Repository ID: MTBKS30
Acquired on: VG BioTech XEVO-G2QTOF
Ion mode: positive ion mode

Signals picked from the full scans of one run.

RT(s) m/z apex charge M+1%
629 114.016 1.4e2 - -
629 255.222 2.9e2 - -
629 101.070 1.6e2 - -
629 109.522 1.2e2 - -
630 783.573 1.6e2 - -
630 130.052 2.4e2 - -
630 148.061 2.2e2 - -
630 195.990 1.9e2 - -
630 99.511 1.6e2 - -
630 130.045 1.5e2 - -
630 178.990 1.5e2 - -
630 147.074 1.2e2 - -
630 140.991 2.0e2 - -
630 195.997 2.0e2 - -
631 131.531 1.5e2 - -
631 313.276 2.8e2 - -
631 153.959 1.9e2 - -
631 255.234 1.4e2 - -
631 186.977 2.4e2 - -
631 188.957 2.3e2 - -
631 130.049 4.3e2 - -
631 182.962 3.3e2 - -
631 101.072 2.6e2 - -
631 156.988 1.6e2 - -
632 284.906 2.5e2 - -
632 140.996 1.7e2 - -
632 158.985 2.3e2 - -
632 190.958 1.9e2 - -
633 163.039 4.3e2 - -
633 156.991 2.4e2 - -
633 148.062 1.5e2 - -
633 449.110 1.9e2 - -
633 102.127 1.7e2 - -
633 147.930 1.6e2 - -
633 188.953 1.5e2 - -
633 153.128 1.2e2 - -
633 195.992 1.2e2 - -
633 140.993 1.9e2 - -
634 186.981 4.2e2 - -
634 783.587 1.8e2 - -
634 113.021 2.9e2 - -
634 148.056 2.0e2 - -
634 313.266 1.9e2 - -
634 255.209 1.5e2 - -
634 139.991 4.3e2 - -
634 85.076 3.0e2 - -
634 132.530 1.6e2 - -
634 148.061 1.2e2 - -
634 286.911 1.2e2 - -
634 131.535 3.6e2 - -
634 149.930 2.6e2 - -
634 106.085 1.7e2 - -
636 110.021 2.5e2 - -
636 140.998 2.1e2 - -
636 109.521 1.5e2 - -
636 255.229 3.2e2 - -
636 284.911 2.4e2 - -
636 182.960 2.1e2 - -
637 91.501 3.0e2 - -
637 281.245 1.5e2 - -
637 783.573 1.9e2 - -
638 281.251 2.1e2 - -
638 782.588 2.5e2 - -
638 190.962 1.8e2 - -
638 114.019 1.2e2 - -
638 142.122 1.8e2 - -
638 282.281 1.4e2 - -
638 147.929 1.4e2 - -
638 141.957 1.3e2 - -
638 158.961 1.3e2 - -
639 110.020 1.4e2 - -
639 267.270 3.6e2 - -
639 182.964 2.5e2 - -
639 190.959 1.8e2 - -
640 195.991 2.5e2 - -
640 101.067 1.4e2 - -
640 109.518 1.2e2 - -
640 109.522 1.7e2 - -
640 148.059 1.6e2 - -
640 171.150 1.3e2 - -
640 102.124 1.2e2 - -
640 186.985 2.6e2 - -
640 313.271 1.5e2 - -
641 782.573 4.2e2 1 50
641 142.989 1.3e2 - -
641 153.133 1.6e2 - -
642 110.021 1.6e2 - -
642 286.907 1.4e2 - -
642 178.991 1.3e2 - -
642 190.961 1.9e2 - -
642 223.986 3.2e2 - -
642 91.506 2.6e2 - -
642 783.581 1.7e2 - -
642 141.983 3.7e2 - -
642 223.990 3.7e2 - -
643 182.961 2.0e2 - -
643 160.984 1.6e2 - -
643 114.014 1.5e2 - -
643 163.040 1.4e2 - -
643 140.995 2.9e2 - -
643 132.531 1.8e2 - -
644 284.912 4.2e2 - -
644 130.050 1.4e2 - -
644 142.121 2.7e2 - -
644 176.952 1.2e2 - -
644 174.959 1.3e2 - -
644 112.518 3.9e2 - -
644 85.076 2.8e2 - -
645 354.409 2.6e2 - -
645 147.931 1.4e2 - -
645 141.981 2.7e2 - -
645 149.932 2.1e2 - -
647 190.957 2.2e2 - -
647 160.983 1.8e2 - -
647 783.564 3.0e2 - -
647 782.592 2.5e2 - -
648 101.067 2.6e2 - -
648 227.197 1.3e2 - -
649 255.227 2.2e2 - -
649 503.335 1.4e2 - -
649 606.241 2.5e2 - -
649 337.271 2.2e2 - -
649 608.250 1.6e2 - -
650 715.480 1.2e2 - -
650 607.256 4.0e2 - -
650 780.545 3.7e2 - -
650 377.331 1.6e2 - -
650 163.038 1.4e2 - -
650 784.602 1.4e2 - -
650 452.380 1.3e2 - -
651 401.262 1.6e2 - -
651 102.131 1.3e2 - -
651 620.261 1.2e2 - -
651 363.318 2.6e2 - -
651 173.128 1.6e2 - -
651 756.533 1.3e2 - -
651 101.060 1.3e2 - -
652 674.449 3.3e2 - -
652 635.404 3.0e2 - -
652 280.267 2.6e2 - -
652 674.428 2.5e2 - -
653 445.118 3.1e2 - -
653 223.988 2.9e2 - -
653 153.125 2.3e2 - -
653 570.454 2.2e2 - -
653 501.095 1.7e2 - -
653 757.577 1.5e2 - -
653 213.225 1.4e2 - -
653 124.089 1.2e2 - -
653 297.240 4.2e2 - -
653 181.120 3.8e2 - -
653 503.324 3.6e2 - -
653 422.370 2.2e2 - -
653 269.247 1.8e2 - -
653 199.171 1.7e2 - -
653 187.124 1.6e2 - -
653 111.116 1.5e2 - -
653 715.470 1.5e2 - -
653 357.239 1.2e2 - -
654 465.381 3.7e2 - -
654 679.433 2.6e2 - -
654 784.561 2.5e2 - -
654 241.217 2.0e2 - -
654 723.454 1.9e2 - -
654 767.508 1.8e2 - -
654 781.537 1.3e2 - -
656 411.217 3.6e2 - -
656 373.263 3.3e2 - -
656 723.476 3.2e2 - -
656 279.229 3.1e2 - -
656 285.275 3.0e2 - -
656 614.488 3.0e2 - -
656 109.101 2.4e2 - -
656 137.132 2.0e2 - -
656 399.243 1.9e2 - -
656 237.152 1.9e2 - -
656 95.084 1.8e2 - -
656 99.079 1.2e2 - -
657 163.113 3.3e2 - -
657 335.201 3.2e2 - -
657 299.196 2.4e2 - -
657 435.285 2.4e2 - -
657 658.509 1.9e2 - -
657 184.984 1.8e2 - -
657 151.092 1.3e2 - -
657 295.214 1.2e2 - -
658 382.254 4.3e2 - -
658 617.405 3.1e2 - -
658 233.154 2.8e2 - -
658 394.359 2.8e2 - -
658 121.065 2.5e2 - -
658 352.315 2.4e2 - -
658 416.273 2.2e2 - -
658 291.189 2.1e2 - -
658 235.134 1.9e2 - -
658 398.234 1.7e2 - -
658 525.229 1.6e2 - -
658 90.509 1.4e2 - -
658 298.251 1.3e2 - -
658 195.122 3.4e2 - -
658 383.258 3.4e2 - -
658 466.410 2.7e2 - -
658 460.302 2.4e2 - -
658 97.101 2.0e2 - -
658 269.243 2.0e2 - -
658 655.364 1.8e2 - -
658 811.532 1.7e2 - -
658 354.418 1.6e2 - -
658 349.203 1.3e2 - -
658 158.153 1.3e2 - -
658 290.187 1.3e2 - -
659 268.083 3.3e2 - -
659 600.409 3.2e2 - -
659 391.292 3.0e2 - -
659 679.451 2.4e2 - -
659 378.325 2.2e2 - -
659 631.400 2.0e2 - -
659 417.285 1.7e2 - -
659 284.332 1.4e2 - -
659 316.200 3.4e2 - -
659 249.149 3.4e2 - -
659 289.180 3.2e2 - -
659 723.467 2.6e2 - -
659 179.066 2.4e2 - -
659 378.332 1.9e2 - -
659 621.265 1.5e2 - -
659 597.302 1.2e2 - -
660 255.229 3.6e2 - -
660 136.022 3.6e2 - -
660 341.210 3.0e2 - -
660 549.176 2.9e2 - -
660 241.213 2.5e2 - -
660 123.115 1.7e2 - -
660 331.187 1.5e2 - -
660 209.156 1.4e2 - -
661 637.270 3.9e2 - -
661 315.203 3.5e2 - -
661 187.126 3.4e2 - -
661 128.110 3.3e2 - -
661 763.235 2.8e2 - -
661 251.186 2.6e2 - -
661 182.985 2.2e2 - -
661 635.422 2.1e2 - -
661 170.091 2.0e2 - -
661 237.219 1.8e2 - -
661 614.481 1.7e2 - -
661 355.411 1.6e2 - -
661 733.139 1.6e2 - -
661 86.078 1.4e2 - -
661 565.156 1.4e2 - -
661 239.149 1.3e2 - -
662 282.244 3.0e2 - -
662 295.230 2.9e2 - -
662 599.420 2.5e2 - -
662 102.076 2.4e2 - -
662 279.161 2.2e2 - -
662 711.205 2.2e2 - -
662 607.291 2.1e2 - -
662 293.213 1.8e2 - -
662 711.378 1.6e2 - -
662 337.211 1.6e2 - -
662 88.075 1.5e2 - -
662 394.355 1.3e2 - -
662 381.177 1.3e2 - -
664 563.194 4.0e2 - -
664 293.207 2.4e2 - -
664 335.191 1.7e2 - -
664 394.316 1.4e2 - -
664 177.051 1.3e2 - -
665 153.137 4.0e2 - -
665 279.090 2.4e2 - -
665 235.141 2.2e2 - -
665 284.328 1.8e2 - -
665 189.961 1.5e2 - -
665 237.147 1.3e2 - -
665 327.252 1.3e2 - -
665 611.339 2.9e2 - -
665 103.957 1.5e2 - -
666 225.165 2.0e2 - -
666 309.227 1.9e2 - -
666 351.206 1.3e2 - -
667 207.158 4.2e2 - -
667 609.281 2.1e2 1 47
667 295.221 2.1e2 - -
667 523.310 1.8e2 - -
667 100.076 1.6e2 - -
668 611.322 2.2e2 - -
668 415.291 1.4e2 - -
668 565.164 2.0e2 - -
668 279.164 1.5e2 - -
668 599.401 1.4e2 - -
668 504.293 1.4e2 - -
669 607.303 2.1e2 - -
669 723.462 1.7e2 - -
670 279.096 3.8e2 - -
670 254.156 3.7e2 1 29
670 525.236 3.3e2 - -
672 240.160 3.2e2 - -
672 112.086 2.8e2 - -
672 351.191 2.2e2 - -
672 225.169 2.1e2 - -
672 625.330 1.5e2 - -
672 391.288 2.1e2 - -
672 561.385 1.8e2 - -
672 202.176 1.6e2 - -
672 540.454 1.6e2 - -
673 142.096 3.2e2 - -
673 256.264 2.4e2 - -
673 251.181 2.1e2 - -
673 102.071 1.9e2 - -
673 737.469 1.6e2 - -
673 544.227 1.2e2 - -
674 367.192 2.1e2 - -
674 169.088 1.5e2 - -
674 496.426 1.2e2 - -
674 299.199 3.6e2 - -
674 270.282 3.2e2 - -
674 479.282 3.1e2 - -
674 189.962 3.0e2 - -
674 649.434 2.7e2 - -
674 517.348 2.4e2 - -
674 181.117 2.2e2 - -
674 181.126 2.1e2 - -
674 527.228 2.0e2 - -
674 383.180 1.5e2 - -
674 202.185 1.4e2 - -
674 129.065 1.4e2 - -
674 561.364 1.3e2 - -
675 355.412 1.9e2 - -
675 347.182 1.8e2 - -
675 242.286 1.8e2 - -
675 136.017 1.7e2 - -
675 567.151 1.6e2 - -
676 184.986 2.9e2 - -
676 231.101 2.4e2 - -
676 371.258 2.0e2 - -
676 354.420 1.7e2 - -
676 235.135 1.5e2 - -
676 415.185 1.5e2 - -
676 591.396 1.4e2 - -
676 591.272 1.4e2 - -
676 240.156 2.8e2 - -
676 385.271 2.6e2 - -
676 781.499 2.0e2 - -
677 114.090 2.6e2 - -
677 511.263 1.4e2 - -
677 184.130 1.4e2 - -
677 653.365 1.3e2 - -
677 509.179 1.3e2 - -
677 363.148 1.2e2 - -
677 283.268 1.2e2 - -
677 384.357 3.9e2 - -
678 593.269 3.9e2 - -
678 136.021 2.4e2 - -
678 275.126 1.6e2 - -
678 661.413 1.4e2 - -
680 284.334 2.2e2 - -
680 381.164 1.9e2 - -
680 189.956 1.6e2 - -
680 100.073 1.3e2 - -
681 365.174 3.0e2 - -
681 392.289 1.5e2 - -
681 479.307 1.3e2 - -
681 299.203 4.1e2 - -
681 170.097 2.3e2 - -
681 337.206 2.1e2 - -
681 509.220 2.0e2 - -
682 207.155 3.3e2 - -
682 234.965 2.5e2 - -
682 240.159 2.3e2 - -
682 321.138 1.7e2 - -
682 429.241 1.7e2 - -
682 541.217 1.5e2 - -
682 149.027 1.4e2 - -
682 279.088 1.3e2 - -
682 429.173 1.2e2 - -
682 351.195 3.8e2 - -
682 187.126 3.2e2 - -
682 565.158 3.0e2 - -
682 526.220 1.9e2 - -
682 202.181 1.7e2 - -
682 86.077 1.5e2 - -
682 379.142 1.3e2 - -
682 532.324 1.2e2 - -
683 142.096 3.8e2 - -
683 254.154 3.5e2 - -
683 353.212 3.0e2 - -
683 102.075 2.9e2 - -
683 326.377 1.2e2 - -
684 347.177 1.7e2 - -
684 135.080 1.2e2 - -
685 103.955 1.7e2 - -
685 354.413 4.4e2 - -
685 251.184 1.8e2 - -
685 331.154 1.4e2 - -
688 254.144 1.4e2 - -
688 102.090 1.3e2 - -
689 284.290 3.8e2 - -
689 631.110 3.0e2 - -
689 191.957 1.4e2 - -
